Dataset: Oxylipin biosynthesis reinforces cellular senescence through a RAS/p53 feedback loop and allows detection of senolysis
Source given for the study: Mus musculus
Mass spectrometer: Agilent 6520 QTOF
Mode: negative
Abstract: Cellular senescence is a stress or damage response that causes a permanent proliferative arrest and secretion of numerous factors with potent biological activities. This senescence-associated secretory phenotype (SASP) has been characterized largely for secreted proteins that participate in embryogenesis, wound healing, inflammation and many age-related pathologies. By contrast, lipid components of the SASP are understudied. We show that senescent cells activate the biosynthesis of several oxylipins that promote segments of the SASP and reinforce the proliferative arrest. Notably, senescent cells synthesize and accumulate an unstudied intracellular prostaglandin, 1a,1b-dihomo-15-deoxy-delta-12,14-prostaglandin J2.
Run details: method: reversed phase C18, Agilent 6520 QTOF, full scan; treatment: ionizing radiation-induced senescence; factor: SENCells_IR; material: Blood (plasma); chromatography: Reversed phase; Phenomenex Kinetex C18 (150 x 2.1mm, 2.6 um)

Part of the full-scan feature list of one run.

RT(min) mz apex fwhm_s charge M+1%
25.15 403.316 1.8e3 18 - -
25.15 257.167 1.7e3 11 - -
25.15 869.581 1.2e3 9 - -
25.15 341.231 1.2e3 7 - -
25.15 504.363 1.1e3 12 - -
25.15 269.244 1.1e3 7 - -
25.15 788.533 8.9e2 7 - -
25.17 195.135 2.0e3 19 - -
25.17 223.023 1.7e3 10 - -
25.17 455.330 9.5e2 22 - -
25.17 419.341 8.4e2 12 - -
25.17 169.156 7.6e2 17 - -
25.18 181.121 1.6e3 39 - -
25.18 719.545 1.0e3 18 - -
25.18 537.396 9.4e2 5 - -
25.20 845.537 1.1e3 15 - -
25.20 567.422 9.5e2 12 - -
25.20 955.606 8.6e2 12 - -
25.22 329.285 1.6e3 29 - -
25.22 221.151 1.5e3 8 - -
25.22 655.428 1.3e3 7 - -
25.22 143.104 1.2e3 17 - -
25.22 411.325 9.8e2 11 - -
25.22 184.178 8.9e2 56 - -
25.22 637.495 8.2e2 12 - -
25.22 372.290 7.9e2 10 - -
25.23 190.945 1.1e3 73 - -
25.23 700.550 9.9e2 9 - -
25.23 435.347 9.4e2 11 - -
25.25 325.230 1.9e3 12 - -
25.25 409.335 1.6e3 19 - -
25.25 173.082 1.1e3 9 - -
25.27 213.145 1.8e3 8 - -
25.27 859.531 1.5e3 12 - -
25.27 421.357 1.0e3 15 - -
25.27 1055.934 9.4e2 9 - -
25.27 691.520 8.7e2 10 - -
25.29 211.127 1.3e3 11 - -
25.29 295.247 1.2e3 13 - -
25.29 81.035 1.0e3 6 - -
